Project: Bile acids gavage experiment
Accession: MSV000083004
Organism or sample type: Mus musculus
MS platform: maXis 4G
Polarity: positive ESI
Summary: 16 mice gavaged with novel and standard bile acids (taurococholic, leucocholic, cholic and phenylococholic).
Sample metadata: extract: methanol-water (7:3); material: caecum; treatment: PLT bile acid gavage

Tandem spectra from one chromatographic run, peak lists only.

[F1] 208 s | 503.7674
(86.1011, 36%) | (102.0589, 14%) | (120.0834, 33%) | (129.1057, 48%) | (130.0889, 21%) | (132.1061, 18%) | (136.0785, 100%) | (137.0805, 14%) | (143.1201, 18%) | (147.1147, 27%) | (157.1352, 19%) | (173.1312, 31%) | (183.1133, 17%) | (183.1516, 14%) | (185.1646, 19%) | (187.1125, 20%) | (201.1229, 48%) | (211.1436, 14%) | (214.1515, 14%) | (215.1354, 18%) | (217.1344, 24%) | (229.1189, 17%) | (229.1568, 16%) | (245.1469, 31%) | (272.1689, 17%) | (273.1420, 35%) | (314.2030, 19%) | (391.1966, 15%)

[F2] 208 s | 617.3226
(86.1009, 30%) | (136.0783, 36%) | (169.1347, 43%) | (185.1675, 22%) | (189.0896, 22%) | (201.1246, 17%) | (212.1017, 34%) | (213.0860, 17%) | (217.1376, 100%) | (219.1406, 18%) | (244.0943, 17%) | (244.1691, 19%) | (245.1305, 24%) | (249.1579, 43%) | (263.1356, 18%) | (272.1636, 16%) | (277.1539, 63%) | (278.1533, 17%) | (287.1699, 16%) | (315.1659, 21%) | (327.1333, 21%) | (360.1568, 26%) | (376.2228, 18%) | (400.2500, 17%) | (428.2506, 37%) | (527.3179, 21%) | (545.2722, 18%) | (615.3361, 17%)

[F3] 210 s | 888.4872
(129.1099, 7%) | (140.0738, 7%) | (155.0841, 9%) | (186.0756, 7%) | (187.0839, 8%) | (201.1234, 7%) | (204.1360, 8%) | (213.0838, 7%) | (213.1223, 11%) | (215.1364, 13%) | (231.1016, 7%) | (231.1727, 7%) | (243.1322, 8%) | (244.0925, 7%) | (274.1163, 8%) | (315.1346, 10%) | (339.1607, 7%) | (342.1862, 8%) | (357.1744, 7%) | (372.2138, 7%) | (390.2096, 14%) | (400.1922, 7%) | (419.1972, 7%) | (454.1544, 7%) | (472.2574, 7%) | (516.2443, 7%) | (737.8721, 8%) | (888.4990, 100%)

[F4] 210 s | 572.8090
(86.1013, 25%) | (110.0764, 22%) | (127.0939, 16%) | (129.1024, 18%) | (136.0766, 30%) | (147.1150, 15%) | (159.0801, 20%) | (171.1514, 100%) | (173.1302, 15%) | (187.0741, 36%) | (199.1448, 62%) | (199.1805, 19%) | (201.0860, 19%) | (201.1233, 18%) | (203.1228, 30%) | (215.1401, 18%) | (221.1271, 20%) | (229.1218, 23%) | (240.1017, 16%) | (242.1507, 19%) | (243.1326, 22%) | (258.1100, 29%) | (286.1429, 19%) | (291.1643, 17%) | (300.1581, 27%) | (314.1691, 24%) | (357.1749, 21%) | (558.3262, 18%)

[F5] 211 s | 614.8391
(127.0890, 43%) | (129.1061, 28%) | (145.0653, 21%) | (147.0791, 23%) | (147.1162, 26%) | (155.0826, 100%) | (157.1366, 20%) | (161.0932, 52%) | (185.1290, 24%) | (189.0881, 72%) | (201.1208, 21%) | (215.1408, 26%) | (228.1037, 39%) | (246.1100, 22%) | (248.1603, 57%) | (249.1598, 21%) | (252.1334, 24%) | (351.2010, 22%) | (398.2368, 29%) | (443.7659, 24%) | (492.2929, 58%) | (492.7939, 35%) | (497.3115, 23%) | (520.8014, 47%) | (523.7704, 50%) | (524.2628, 21%) | (613.3110, 24%) | (614.8429, 46%)

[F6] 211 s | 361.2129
(84.0500, 20%) | (84.0852, 11%) | (86.1013, 25%) | (102.0558, 17%) | (107.0525, 11%) | (110.0748, 65%) | (120.0859, 18%) | (129.1056, 11%) | (136.0774, 16%) | (152.0704, 10%) | (155.0826, 9%) | (166.0604, 50%) | (167.0677, 20%) | (175.1238, 9%) | (178.1362, 29%) | (197.1313, 51%) | (201.1195, 14%) | (202.1166, 9%) | (215.1410, 16%) | (217.1084, 11%) | (223.1566, 29%) | (229.1558, 100%) | (233.1403, 8%) | (234.1242, 31%) | (235.1216, 16%) | (236.1194, 9%) | (251.1511, 45%) | (348.1995, 16%)

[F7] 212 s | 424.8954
(84.0479, 17%) | (84.0857, 18%) | (86.1015, 17%) | (97.0448, 14%) | (102.0572, 25%) | (118.0882, 21%) | (120.0831, 15%) | (129.1062, 66%) | (130.0898, 25%) | (136.0778, 16%) | (143.0476, 15%) | (145.0983, 17%) | (147.1148, 35%) | (185.0573, 22%) | (186.1220, 16%) | (187.1086, 15%) | (204.1355, 100%) | (213.0522, 13%) | (215.1403, 21%) | (217.0815, 27%) | (226.1181, 41%) | (231.1703, 22%) | (243.1469, 18%) | (245.0768, 21%) | (317.2171, 53%) | (318.2209, 16%) | (325.0638, 14%) | (339.1962, 15%)

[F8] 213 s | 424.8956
(84.0503, 16%) | (84.0864, 15%) | (102.0592, 16%) | (120.0832, 14%) | (129.1063, 66%) | (130.0905, 13%) | (136.0780, 26%) | (141.1041, 15%) | (143.0497, 20%) | (147.1155, 55%) | (166.0862, 15%) | (183.1478, 12%) | (185.0595, 12%) | (187.1073, 17%) | (197.1310, 21%) | (197.1678, 12%) | (202.0842, 19%) | (204.1343, 100%) | (215.1398, 19%) | (217.0822, 20%) | (226.1196, 20%) | (235.1182, 17%) | (243.1460, 15%) | (245.0739, 20%) | (263.1383, 27%) | (312.1515, 13%) | (317.2178, 37%) | (393.2698, 13%)

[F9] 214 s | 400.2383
(86.1029, 19%) | (110.0763, 15%) | (116.0735, 13%) | (120.0843, 100%) | (121.0850, 12%) | (129.1065, 10%) | (136.0781, 14%) | (143.1200, 74%) | (155.0821, 12%) | (157.1003, 28%) | (159.0943, 9%) | (167.0838, 13%) | (169.1365, 12%) | (171.1134, 31%) | (173.1316, 33%) | (175.1209, 17%) | (185.0929, 30%) | (185.1656, 30%) | (187.1081, 11%) | (187.1477, 13%) | (201.1255, 15%) | (217.1341, 12%) | (229.1539, 12%) | (245.1308, 10%) | (255.1486, 18%) | (272.1721, 20%) | (280.1648, 13%) | (296.1711, 10%)

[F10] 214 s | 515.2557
(86.1013, 7%) | (104.0574, 24%) | (120.0847, 21%) | (143.1211, 10%) | (159.1124, 6%) | (171.1146, 8%) | (172.0726, 8%) | (183.1491, 8%) | (187.1091, 6%) | (191.1179, 9%) | (199.1806, 11%) | (206.1006, 29%) | (215.1354, 6%) | (219.1132, 8%) | (227.1753, 11%) | (229.1539, 5%) | (248.1582, 13%) | (251.1214, 100%) | (252.1235, 16%) | (253.1190, 6%) | (271.1403, 13%) | (279.1152, 24%) | (282.1425, 6%) | (306.1414, 7%) | (428.2509, 8%) | (442.2740, 11%) | (446.2580, 42%) | (447.2624, 11%)

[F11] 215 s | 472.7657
(86.1016, 18%) | (101.0756, 15%) | (120.0843, 10%) | (131.1214, 13%) | (136.0781, 13%) | (143.1199, 18%) | (169.1354, 13%) | (171.1146, 12%) | (175.1222, 16%) | (183.1529, 10%) | (197.1301, 23%) | (199.1092, 15%) | (214.1533, 11%) | (227.1015, 27%) | (231.1123, 13%) | (232.1391, 17%) | (242.1494, 56%) | (243.1355, 17%) | (248.1402, 12%) | (258.1278, 10%) | (259.1766, 12%) | (276.1360, 14%) | (299.1687, 11%) | (358.1954, 27%) | (370.2076, 11%) | (411.2372, 17%) | (428.2588, 100%) | (429.2642, 23%)

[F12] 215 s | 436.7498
(86.1019, 54%) | (102.0603, 20%) | (110.0755, 41%) | (116.0731, 17%) | (120.0852, 100%) | (129.1070, 32%) | (143.1188, 16%) | (155.0824, 43%) | (171.1145, 20%) | (172.1104, 21%) | (173.1298, 31%) | (175.1183, 33%) | (181.0987, 21%) | (183.1498, 40%) | (185.0937, 30%) | (199.1813, 29%) | (201.1243, 40%) | (209.0984, 41%) | (211.1427, 31%) | (217.1285, 21%) | (218.1550, 23%) | (226.1173, 38%) | (232.1395, 30%) | (292.2006, 17%) | (298.1783, 16%) | (345.2249, 54%) | (422.1577, 20%) | (428.2623, 36%)

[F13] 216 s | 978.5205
(204.0940, 13%) | (213.1224, 8%) | (244.1622, 11%) | (428.1491, 9%) | (470.2403, 9%) | (493.2789, 11%) | (539.3102, 8%) | (569.2662, 8%) | (578.3154, 13%) | (621.3304, 8%) | (622.3275, 11%) | (637.3354, 8%) | (639.3268, 21%) | (640.3426, 13%) | (659.3257, 8%) | (661.3154, 18%) | (673.2877, 9%) | (733.3251, 10%) | (959.3180, 10%) | (973.5590, 13%) | (974.4801, 11%) | (974.5234, 12%) | (974.5826, 32%) | (975.4189, 14%) | (975.5405, 16%) | (975.5818, 22%) | (976.4815, 42%) | (978.5336, 100%)

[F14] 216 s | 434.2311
(86.1017, 12%) | (102.0580, 10%) | (129.1049, 19%) | (143.0482, 11%) | (158.0957, 11%) | (175.1215, 25%) | (181.0989, 11%) | (184.0736, 9%) | (185.0558, 15%) | (197.1295, 13%) | (202.0837, 12%) | (209.0938, 19%) | (213.0505, 15%) | (215.1156, 20%) | (215.1380, 15%) | (217.0823, 22%) | (226.1207, 44%) | (230.0768, 9%) | (231.0995, 9%) | (232.1411, 58%) | (243.1449, 21%) | (245.0781, 17%) | (259.0923, 11%) | (282.0706, 16%) | (325.0638, 12%) | (345.2226, 100%) | (346.2255, 15%) | (356.2265, 16%)

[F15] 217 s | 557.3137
(86.1021, 18%) | (129.1046, 22%) | (136.0793, 52%) | (143.1198, 18%) | (147.1111, 18%) | (157.1351, 39%) | (169.1349, 15%) | (173.0959, 14%) | (185.1303, 100%) | (186.1304, 15%) | (187.1058, 31%) | (187.1480, 22%) | (201.1242, 16%) | (215.1410, 32%) | (217.0853, 25%) | (229.1159, 16%) | (229.1565, 26%) | (243.1320, 25%) | (286.1735, 18%) | (303.1768, 22%) | (314.1701, 73%) | (315.1682, 18%) | (316.1311, 14%) | (330.1666, 22%) | (354.1633, 14%) | (416.2595, 30%) | (487.3031, 16%) | (555.2814, 16%)

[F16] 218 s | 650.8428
(136.0792, 15%) | (143.1205, 94%) | (171.1141, 100%) | (215.1386, 14%) | (227.1025, 11%) | (231.0974, 15%) | (244.1645, 48%) | (325.1847, 19%) | (341.1807, 10%) | (345.1696, 11%) | (358.2085, 17%) | (401.7041, 14%) | (402.2106, 10%) | (402.6992, 13%) | (435.2332, 11%) | (465.2099, 11%) | (493.2043, 30%) | (494.2107, 10%) | (568.3422, 81%) | (569.3450, 31%) | (573.2943, 11%) | (595.3197, 10%) | (595.9848, 19%) | (596.3214, 12%) | (639.3831, 51%) | (640.3862, 16%) | (648.3324, 15%) | (650.8494, 88%)

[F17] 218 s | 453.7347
(86.1010, 15%) | (100.0795, 9%) | (110.0718, 7%) | (120.0830, 49%) | (129.1057, 8%) | (136.0778, 15%) | (143.1205, 10%) | (146.0837, 100%) | (147.0858, 18%) | (147.1147, 18%) | (156.0748, 7%) | (175.0894, 18%) | (175.1212, 31%) | (200.0690, 8%) | (200.1392, 8%) | (213.1601, 9%) | (215.1402, 9%) | (217.0989, 12%) | (234.1235, 38%) | (235.1226, 7%) | (241.1510, 10%) | (245.0779, 8%) | (259.1652, 55%) | (260.1685, 8%) | (271.1771, 13%) | (288.1994, 21%) | (343.0873, 9%) | (401.2833, 11%)

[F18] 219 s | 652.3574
(102.0587, 14%) | (143.1209, 96%) | (171.1143, 100%) | (172.0612, 22%) | (231.0981, 22%) | (244.1660, 56%) | (325.1862, 22%) | (331.1689, 37%) | (331.6716, 13%) | (345.1661, 33%) | (345.6682, 17%) | (358.2078, 21%) | (401.7065, 64%) | (402.2079, 26%) | (435.2384, 21%) | (458.2488, 24%) | (465.2072, 20%) | (493.2018, 40%) | (499.7708, 20%) | (568.3431, 93%) | (569.3470, 29%) | (573.3004, 17%) | (595.3254, 29%) | (595.6591, 28%) | (595.9917, 19%) | (639.3827, 57%) | (640.3849, 20%) | (652.3615, 16%)

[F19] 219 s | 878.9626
(147.1159, 5%) | (183.1515, 3%) | (211.1446, 3%) | (249.1610, 5%) | (260.1966, 9%) | (277.1533, 8%) | (282.1776, 2%) | (374.2053, 5%) | (375.2228, 5%) | (396.2215, 1%) | (459.2939, 2%) | (487.2901, 5%) | (558.3318, 6%) | (559.3212, 2%) | (585.3599, 7%) | (586.3699, 2%) | (672.3807, 5%) | (740.8917, 42%) | (741.3952, 29%) | (741.8973, 13%) | (742.4017, 6%) | (870.4537, 4%) | (870.9454, 3%) | (871.4634, 2%) | (876.4177, 2%) | (876.4434, 3%) | (877.4415, 3%) | (878.9681, 100%)

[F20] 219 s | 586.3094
(86.1018, 12%) | (120.0841, 10%) | (129.1041, 9%) | (130.0897, 8%) | (136.0786, 58%) | (147.1145, 19%) | (169.1363, 9%) | (183.1503, 45%) | (197.1254, 9%) | (201.1237, 12%) | (211.1445, 31%) | (213.0893, 8%) | (215.1015, 9%) | (230.1140, 12%) | (243.1355, 11%) | (249.1589, 100%) | (250.1651, 16%) | (260.1967, 41%) | (277.1541, 37%) | (282.1805, 20%) | (286.1761, 18%) | (326.1699, 27%) | (375.2222, 18%) | (396.2213, 9%) | (413.2037, 10%) | (567.2872, 11%) | (584.3248, 10%) | (586.3091, 12%)

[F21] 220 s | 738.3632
(86.1027, 42%) | (147.1150, 26%) | (218.1492, 24%) | (243.1316, 34%) | (305.1842, 49%) | (389.6969, 34%) | (390.1981, 34%) | (420.2053, 76%) | (421.2078, 26%) | (425.2295, 50%) | (439.2291, 100%) | (439.7303, 62%) | (482.2742, 21%) | (495.7677, 62%) | (496.2669, 25%) | (519.2680, 42%) | (547.7629, 22%) | (560.2916, 71%) | (560.7994, 31%) | (561.2984, 23%) | (588.8023, 29%) | (612.7823, 22%) | (666.3444, 80%) | (667.3433, 28%) | (732.6948, 23%) | (736.3433, 30%) | (736.4210, 23%) | (738.3697, 61%)

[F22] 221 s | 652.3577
(143.1201, 89%) | (171.1145, 100%) | (172.0613, 13%) | (187.1127, 13%) | (203.0993, 11%) | (211.1489, 11%) | (215.1384, 13%) | (223.1069, 13%) | (227.1004, 11%) | (227.1739, 11%) | (229.1570, 16%) | (231.0995, 13%) | (244.1635, 35%) | (263.1375, 20%) | (270.1797, 27%) | (277.1502, 11%) | (313.1806, 11%) | (320.1628, 13%) | (358.2068, 17%) | (457.2357, 13%) | (493.2055, 33%) | (538.2365, 13%) | (568.3481, 58%) | (568.8313, 17%) | (569.3416, 21%) | (639.3822, 21%) | (649.3624, 16%) | (650.3480, 17%)

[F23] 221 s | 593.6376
(86.1023, 26%) | (116.0754, 12%) | (129.1069, 13%) | (136.0779, 93%) | (147.1154, 33%) | (169.1359, 33%) | (183.1511, 43%) | (186.1258, 24%) | (201.1248, 25%) | (211.1470, 20%) | (214.1178, 36%) | (215.1378, 12%) | (217.1365, 96%) | (229.1200, 11%) | (229.1607, 12%) | (245.1339, 22%) | (249.1599, 100%) | (250.1647, 13%) | (260.1981, 43%) | (261.1961, 14%) | (263.1390, 25%) | (277.1548, 38%) | (307.1586, 13%) | (314.2054, 13%) | (345.1572, 14%) | (359.1727, 29%) | (427.2266, 12%) | (591.2977, 13%)

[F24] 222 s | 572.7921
(86.1014, 45%) | (102.0609, 16%) | (129.1045, 38%) | (136.0797, 17%) | (184.0740, 30%) | (185.0583, 18%) | (189.1251, 82%) | (199.1811, 23%) | (201.1216, 33%) | (202.0796, 41%) | (211.1446, 19%) | (213.0512, 20%) | (215.1396, 21%) | (226.1169, 26%) | (227.1784, 16%) | (228.1350, 16%) | (229.1191, 20%) | (230.0781, 100%) | (231.1034, 16%) | (243.1430, 30%) | (263.1395, 14%) | (339.2048, 17%) | (356.2272, 34%) | (359.1207, 37%) | (398.2028, 16%) | (488.1627, 36%) | (544.3430, 24%) | (571.2742, 19%)

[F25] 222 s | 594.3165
(86.1010, 34%) | (120.0848, 58%) | (136.0783, 96%) | (147.1159, 45%) | (169.1363, 32%) | (183.1487, 31%) | (185.1683, 35%) | (186.1247, 24%) | (187.0718, 21%) | (201.1240, 52%) | (211.1451, 24%) | (213.1597, 37%) | (214.1141, 32%) | (215.1394, 20%) | (217.1371, 100%) | (229.1196, 23%) | (231.0988, 34%) | (245.1224, 25%) | (246.0929, 30%) | (249.1594, 96%) | (260.1955, 32%) | (263.1366, 54%) | (277.1544, 50%) | (314.2055, 28%) | (359.1663, 23%) | (427.2231, 20%) | (429.1937, 20%) | (592.2693, 21%)

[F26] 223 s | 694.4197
(110.0750, 31%) | (136.0787, 7%) | (178.1355, 5%) | (201.1270, 5%) | (203.1411, 7%) | (214.1558, 9%) | (223.1559, 60%) | (224.1573, 5%) | (242.1493, 26%) | (243.1505, 5%) | (251.1501, 100%) | (252.1523, 13%) | (313.1858, 8%) | (355.2314, 9%) | (361.1965, 49%) | (362.1970, 13%) | (379.2069, 48%) | (380.2113, 9%) | (426.2662, 11%) | (444.2775, 13%) | (464.2954, 8%) | (492.2917, 32%) | (493.2910, 8%) | (535.3319, 5%) | (563.3300, 29%) | (564.3297, 12%) | (565.3340, 5%) | (694.4219, 75%)

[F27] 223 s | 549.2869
(86.1038, 9%) | (100.0806, 18%) | (110.0746, 8%) | (116.0755, 24%) | (120.0834, 25%) | (129.1059, 9%) | (136.0782, 7%) | (144.1042, 4%) | (146.0832, 100%) | (147.0880, 10%) | (147.1146, 4%) | (156.0736, 4%) | (166.0558, 4%) | (169.1322, 4%) | (201.1227, 6%) | (213.0854, 6%) | (213.1589, 7%) | (215.1358, 4%) | (239.1751, 12%) | (243.1365, 6%) | (259.1644, 77%) | (260.1643, 12%) | (263.1373, 40%) | (264.1417, 9%) | (286.1430, 4%) | (287.1593, 22%) | (293.1442, 5%) | (434.2216, 4%)

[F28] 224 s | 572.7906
(86.0995, 21%) | (129.1047, 30%) | (136.0776, 30%) | (147.1161, 20%) | (185.0572, 17%) | (187.1085, 32%) | (187.1429, 16%) | (189.1228, 28%) | (197.1266, 15%) | (201.1245, 33%) | (202.0878, 22%) | (203.0663, 18%) | (213.1247, 19%) | (213.1630, 19%) | (215.1389, 26%) | (219.0780, 18%) | (227.1750, 16%) | (228.1313, 15%) | (229.1217, 18%) | (230.0802, 24%) | (231.0625, 36%) | (243.1326, 27%) | (346.0865, 100%) | (356.2346, 19%) | (358.1970, 29%) | (359.1956, 17%) | (417.1563, 17%) | (571.2695, 18%)

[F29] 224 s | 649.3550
(86.1016, 40%) | (102.0586, 21%) | (143.1211, 78%) | (147.1135, 23%) | (159.0805, 30%) | (169.0986, 76%) | (169.1346, 51%) | (171.1131, 100%) | (187.0731, 41%) | (197.1289, 29%) | (201.0870, 30%) | (201.1230, 56%) | (228.0977, 30%) | (268.1645, 53%) | (284.1982, 79%) | (285.2011, 24%) | (288.1210, 24%) | (357.2474, 30%) | (371.2278, 37%) | (375.1491, 22%) | (494.9603, 56%) | (495.2893, 72%) | (511.2899, 24%) | (561.2104, 37%) | (584.0091, 26%) | (584.3415, 29%) | (643.8745, 34%) | (649.3558, 23%)

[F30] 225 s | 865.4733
(171.1134, 23%) | (201.1234, 13%) | (263.1408, 9%) | (284.1966, 25%) | (326.2019, 9%) | (327.1703, 13%) | (371.2279, 28%) | (372.2242, 10%) | (416.2122, 11%) | (440.2487, 15%) | (458.2647, 24%) | (511.2919, 21%) | (514.2889, 8%) | (529.2956, 38%) | (530.3045, 9%) | (542.2909, 9%) | (640.3287, 11%) | (658.3406, 32%) | (659.3436, 15%) | (715.3719, 8%) | (844.4037, 25%) | (845.4287, 9%) | (862.4418, 16%) | (862.8967, 9%) | (863.3542, 9%) | (863.4426, 13%) | (863.9265, 8%) | (865.4750, 100%)

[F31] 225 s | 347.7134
(84.0510, 7%) | (86.1008, 16%) | (95.0667, 10%) | (110.0754, 60%) | (120.0833, 10%) | (130.0667, 5%) | (132.1035, 14%) | (138.0704, 13%) | (157.1386, 6%) | (178.1337, 26%) | (181.1014, 5%) | (197.1322, 9%) | (206.1293, 9%) | (207.1137, 8%) | (209.1066, 7%) | (214.1533, 7%) | (223.1561, 71%) | (224.1575, 14%) | (225.1227, 8%) | (231.1448, 5%) | (233.1390, 5%) | (250.1651, 5%) | (251.1505, 100%) | (252.1558, 16%) | (302.1549, 14%) | (316.1734, 8%) | (344.1726, 32%) | (345.1639, 9%)

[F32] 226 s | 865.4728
(143.1202, 14%) | (171.1170, 22%) | (284.1958, 36%) | (326.2092, 14%) | (371.2243, 47%) | (440.2396, 17%) | (443.2067, 11%) | (444.2116, 13%) | (458.2601, 14%) | (459.2645, 13%) | (477.2744, 17%) | (511.2893, 24%) | (529.2938, 38%) | (542.2849, 13%) | (582.3275, 19%) | (640.3225, 19%) | (658.3427, 37%) | (659.3564, 13%) | (741.9244, 13%) | (826.4128, 11%) | (844.4046, 25%) | (845.4094, 15%) | (861.4692, 12%) | (862.4279, 14%) | (862.4996, 17%) | (863.4091, 25%) | (863.9246, 18%) | (865.4828, 100%)

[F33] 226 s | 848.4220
(171.1135, 6%) | (173.1249, 6%) | (175.1245, 6%) | (187.1064, 6%) | (187.1418, 6%) | (201.1213, 6%) | (213.1218, 7%) | (215.1030, 13%) | (314.1680, 11%) | (328.1853, 15%) | (359.2005, 6%) | (429.1969, 26%) | (430.2103, 10%) | (443.2123, 47%) | (444.2188, 9%) | (499.2438, 6%) | (514.2741, 8%) | (515.2881, 8%) | (524.2628, 7%) | (542.2846, 100%) | (543.2847, 15%) | (729.3344, 7%) | (808.0062, 19%) | (844.4730, 30%) | (845.4745, 43%) | (846.3589, 6%) | (846.4674, 29%) | (848.4218, 22%)

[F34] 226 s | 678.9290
(86.0991, 14%) | (114.0592, 49%) | (129.1060, 22%) | (136.0773, 22%) | (147.1158, 36%) | (159.0805, 43%) | (171.1129, 19%) | (173.0972, 14%) | (183.0738, 17%) | (187.1437, 17%) | (201.0882, 62%) | (201.1237, 18%) | (226.1179, 19%) | (227.1739, 17%) | (234.1430, 26%) | (240.0965, 21%) | (244.1290, 14%) | (254.1109, 39%) | (263.1399, 18%) | (274.1035, 29%) | (341.1806, 18%) | (387.1529, 27%) | (548.2833, 15%) | (641.5825, 14%) | (675.3716, 14%) | (676.3308, 14%) | (677.3928, 13%) | (678.9310, 100%)

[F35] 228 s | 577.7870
(86.1021, 40%) | (120.0850, 100%) | (129.1058, 33%) | (136.0773, 32%) | (173.1291, 32%) | (185.1652, 20%) | (200.1407, 19%) | (201.1226, 30%) | (203.1371, 23%) | (211.1485, 18%) | (213.1573, 27%) | (215.1399, 28%) | (228.1332, 18%) | (231.1189, 18%) | (249.1237, 92%) | (260.1954, 20%) | (263.1381, 39%) | (277.1207, 29%) | (298.1384, 26%) | (300.1546, 21%) | (314.1644, 17%) | (316.1517, 23%) | (326.1667, 18%) | (355.1611, 38%) | (385.1671, 29%) | (468.2578, 19%) | (557.2946, 19%) | (577.7888, 18%)

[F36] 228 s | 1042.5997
(187.1049, 3%) | (318.1764, 4%) | (336.1457, 2%) | (377.2057, 2%) | (387.1346, 3%) | (387.2116, 2%) | (405.2086, 2%) | (442.2691, 2%) | (454.2309, 2%) | (473.2451, 2%) | (475.2294, 3%) | (479.2114, 2%) | (480.2448, 2%) | (557.2833, 5%) | (587.3103, 2%) | (648.3706, 2%) | (684.2381, 2%) | (700.2737, 2%) | (891.4417, 2%) | (922.0067, 2%) | (923.8638, 2%) | (934.9330, 2%) | (1030.4287, 2%) | (1039.6180, 3%) | (1039.8444, 3%) | (1040.4590, 3%) | (1040.5157, 2%) | (1042.6052, 100%)

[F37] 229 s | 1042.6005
(116.0693, 7%) | (123.1214, 6%) | (168.0631, 8%) | (203.1438, 7%) | (204.0228, 5%) | (211.1404, 5%) | (215.1422, 6%) | (227.1737, 5%) | (240.1338, 7%) | (259.0859, 6%) | (263.1401, 14%) | (303.1682, 6%) | (344.1922, 5%) | (392.1458, 5%) | (433.2420, 10%) | (465.1435, 6%) | (557.2950, 7%) | (598.2731, 6%) | (644.3137, 6%) | (650.3870, 5%) | (675.3480, 6%) | (861.0810, 5%) | (966.7752, 6%) | (1032.3621, 6%) | (1038.5930, 6%) | (1039.5555, 6%) | (1040.4490, 7%) | (1042.6099, 100%)

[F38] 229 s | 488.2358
(86.1015, 10%) | (110.0699, 9%) | (116.0760, 9%) | (120.0829, 16%) | (122.0650, 7%) | (126.0608, 11%) | (130.0878, 7%) | (136.0809, 16%) | (138.0578, 29%) | (141.1080, 7%) | (147.1155, 9%) | (159.0755, 6%) | (159.0923, 8%) | (166.0522, 100%) | (166.0855, 7%) | (167.0527, 7%) | (170.1162, 7%) | (181.0995, 11%) | (183.1519, 8%) | (187.0957, 9%) | (200.1407, 15%) | (211.1475, 8%) | (217.1306, 21%) | (225.1211, 10%) | (245.1259, 6%) | (251.1427, 7%) | (263.1399, 14%) | (295.1630, 11%)

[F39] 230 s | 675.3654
(86.1032, 54%) | (102.0607, 21%) | (116.0771, 20%) | (120.0803, 21%) | (136.0780, 40%) | (147.1139, 31%) | (183.1486, 18%) | (187.1107, 23%) | (187.1451, 100%) | (188.1465, 19%) | (197.1355, 17%) | (199.1773, 19%) | (201.0860, 26%) | (201.1216, 25%) | (211.1506, 17%) | (213.1607, 27%) | (215.1400, 69%) | (216.1412, 18%) | (227.1396, 19%) | (247.1298, 20%) | (263.1403, 22%) | (283.1525, 19%) | (298.1741, 17%) | (300.1911, 18%) | (310.2069, 18%) | (316.1841, 32%) | (672.4316, 29%) | (673.4388, 23%)

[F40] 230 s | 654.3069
(86.1030, 22%) | (120.0843, 16%) | (129.1052, 21%) | (136.0781, 100%) | (147.0792, 70%) | (147.1157, 19%) | (159.0921, 16%) | (199.1825, 28%) | (201.1240, 20%) | (212.1032, 21%) | (215.1397, 22%) | (227.1751, 19%) | (233.1305, 17%) | (240.0998, 27%) | (258.1058, 14%) | (260.1603, 27%) | (296.1975, 16%) | (303.1684, 14%) | (325.1864, 13%) | (356.2174, 14%) | (391.2037, 19%) | (426.1653, 19%) | (454.2314, 14%) | (471.2556, 44%) | (472.2549, 19%) | (584.3348, 14%) | (637.2516, 22%) | (654.3088, 16%)

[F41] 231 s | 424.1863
(84.0842, 3%) | (120.0834, 9%) | (124.0779, 11%) | (130.0762, 4%) | (132.0832, 4%) | (136.0763, 9%) | (138.0952, 4%) | (146.1005, 5%) | (162.0907, 5%) | (166.0720, 3%) | (167.0830, 4%) | (180.1041, 100%) | (181.1056, 19%) | (193.0998, 4%) | (194.0845, 3%) | (203.1114, 3%) | (211.1568, 3%) | (223.0795, 3%) | (226.1039, 3%) | (287.1523, 4%) | (303.1790, 4%) | (322.1035, 3%) | (328.1075, 3%) | (330.1263, 4%) | (407.2155, 3%)

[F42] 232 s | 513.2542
(86.1033, 13%) | (110.0784, 18%) | (120.0840, 100%) | (129.1063, 15%) | (147.1160, 13%) | (155.0817, 18%) | (157.1355, 18%) | (165.1021, 18%) | (173.0946, 24%) | (173.1299, 19%) | (175.1199, 29%) | (183.0767, 18%) | (185.1291, 18%) | (187.1082, 31%) | (187.1461, 18%) | (201.0885, 22%) | (201.1244, 44%) | (213.0888, 27%) | (213.1569, 19%) | (215.1365, 14%) | (229.1192, 20%) | (276.1341, 28%) | (284.1952, 14%) | (290.1404, 13%) | (328.1800, 13%) | (330.1302, 14%) | (344.1495, 17%) | (437.2143, 49%)

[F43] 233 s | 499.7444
(86.1024, 5%) | (120.0837, 4%) | (129.1050, 7%) | (130.0886, 5%) | (136.0779, 22%) | (141.1067, 5%) | (147.1158, 12%) | (156.1035, 4%) | (183.1139, 7%) | (184.1003, 3%) | (201.1242, 100%) | (202.1304, 11%) | (217.0810, 8%) | (229.1191, 11%) | (251.1010, 4%) | (278.1534, 15%) | (279.0962, 5%) | (380.1429, 15%) | (381.1479, 3%) | (391.2379, 4%) | (493.2320, 4%)

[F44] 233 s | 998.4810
(173.1316, 6%) | (175.1216, 9%) | (185.1649, 8%) | (213.1659, 7%) | (215.1095, 6%) | (228.1312, 8%) | (229.1449, 8%) | (278.1548, 8%) | (279.1011, 8%) | (303.1786, 11%) | (314.1701, 6%) | (316.1469, 7%) | (359.1609, 9%) | (391.2065, 8%) | (441.2517, 8%) | (477.2731, 15%) | (614.3107, 6%) | (643.3148, 6%) | (698.4224, 6%) | (715.3384, 7%) | (721.3389, 8%) | (736.3365, 6%) | (865.3718, 6%) | (885.4209, 8%) | (887.4205, 8%) | (979.7776, 7%) | (996.5048, 13%) | (998.4844, 100%)

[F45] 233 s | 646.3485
(86.1021, 34%) | (120.0854, 22%) | (129.1036, 18%) | (136.0773, 45%) | (143.1242, 32%) | (169.1005, 29%) | (185.1658, 56%) | (197.1323, 19%) | (199.1851, 27%) | (201.0847, 17%) | (201.1229, 48%) | (213.0926, 22%) | (213.1602, 100%) | (214.1649, 20%) | (215.1439, 18%) | (229.1540, 24%) | (231.0608, 17%) | (243.1318, 34%) | (261.1622, 21%) | (263.1422, 33%) | (300.1564, 17%) | (326.2441, 45%) | (333.1892, 25%) | (341.2367, 19%) | (344.1766, 18%) | (413.1888, 25%) | (590.3278, 27%) | (644.3152, 20%)

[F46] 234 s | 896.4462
(175.1161, 6%) | (215.1401, 6%) | (223.1059, 6%) | (243.1327, 8%) | (251.1015, 12%) | (287.1381, 6%) | (304.1630, 6%) | (380.1447, 69%) | (381.1406, 20%) | (398.1681, 7%) | (465.2408, 7%) | (475.2245, 50%) | (476.2350, 8%) | (493.2263, 68%) | (494.2269, 27%) | (495.2331, 9%) | (509.2332, 6%) | (517.2717, 6%) | (567.3228, 6%) | (588.3104, 12%) | (649.8352, 11%) | (689.3463, 20%) | (690.3474, 6%) | (802.4733, 6%) | (803.4496, 10%) | (893.4404, 9%) | (894.4597, 13%) | (896.4507, 100%)

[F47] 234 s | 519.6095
(86.1011, 31%) | (120.0861, 29%) | (136.0772, 51%) | (143.1225, 22%) | (159.0940, 27%) | (173.1307, 64%) | (175.0725, 39%) | (175.1190, 37%) | (183.1178, 28%) | (197.1342, 37%) | (200.1377, 22%) | (201.1244, 63%) | (203.0661, 41%) | (215.1383, 24%) | (227.1031, 32%) | (229.1510, 21%) | (242.1496, 22%) | (270.1432, 28%) | (272.1757, 64%) | (288.1549, 31%) | (288.2020, 27%) | (298.1365, 52%) | (299.1430, 20%) | (300.1678, 43%) | (314.1312, 21%) | (355.1607, 40%) | (416.2621, 22%) | (487.2953, 100%)

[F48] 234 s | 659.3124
(86.1027, 11%) | (136.0783, 100%) | (137.0834, 14%) | (147.1145, 21%) | (159.0937, 10%) | (183.1512, 10%) | (215.1392, 46%) | (216.0983, 10%) | (229.1152, 9%) | (233.1254, 16%) | (251.1005, 13%) | (252.1073, 11%) | (258.1422, 9%) | (261.1219, 17%) | (276.1566, 14%) | (279.0969, 12%) | (317.1886, 8%) | (328.1903, 8%) | (331.1826, 10%) | (387.7273, 10%) | (398.7181, 12%) | (407.1934, 14%) | (412.7151, 21%) | (455.2645, 8%) | (469.7620, 12%) | (522.2222, 14%) | (637.2473, 18%) | (659.3059, 20%)

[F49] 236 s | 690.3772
(86.1023, 28%) | (120.0844, 35%) | (136.0801, 23%) | (157.1005, 14%) | (157.1383, 14%) | (159.0807, 16%) | (187.1118, 17%) | (215.1412, 14%) | (217.1223, 35%) | (228.1313, 26%) | (229.1168, 17%) | (229.1587, 15%) | (243.1323, 24%) | (244.0954, 15%) | (244.1676, 98%) | (261.1515, 14%) | (274.1023, 16%) | (316.1647, 36%) | (330.1688, 19%) | (431.1968, 16%) | (463.2210, 28%) | (471.3366, 16%) | (527.2418, 15%) | (565.2910, 14%) | (566.2933, 16%) | (688.2724, 15%) | (688.3541, 17%) | (690.3839, 100%)

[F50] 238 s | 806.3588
(86.1005, 16%) | (175.1179, 17%) | (187.1100, 14%) | (191.0833, 27%) | (199.1041, 13%) | (203.1043, 24%) | (215.1357, 18%) | (219.0776, 35%) | (227.1020, 34%) | (243.1355, 19%) | (356.1442, 26%) | (362.2134, 15%) | (413.1607, 14%) | (417.2190, 40%) | (445.1767, 25%) | (503.2147, 19%) | (548.2645, 34%) | (574.2114, 25%) | (661.3430, 47%) | (697.3243, 52%) | (697.8274, 37%) | (698.3281, 30%) | (721.2782, 16%) | (722.2871, 17%) | (790.3944, 21%) | (803.4509, 15%) | (804.4014, 16%) | (806.3637, 100%)

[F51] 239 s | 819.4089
(129.1067, 9%) | (143.1194, 8%) | (229.1415, 13%) | (244.1659, 46%) | (279.1323, 9%) | (284.1987, 9%) | (404.1662, 13%) | (428.2513, 10%) | (441.2476, 8%) | (470.2599, 100%) | (471.2487, 23%) | (489.2549, 16%) | (490.2479, 11%) | (499.2339, 23%) | (500.2258, 14%) | (501.2278, 8%) | (517.2476, 39%) | (518.2475, 20%) | (529.3116, 12%) | (571.3039, 9%) | (599.2776, 14%) | (616.3105, 28%) | (686.3486, 11%) | (815.4510, 12%) | (816.4035, 12%) | (816.9247, 18%) | (817.4262, 38%) | (819.4153, 37%)
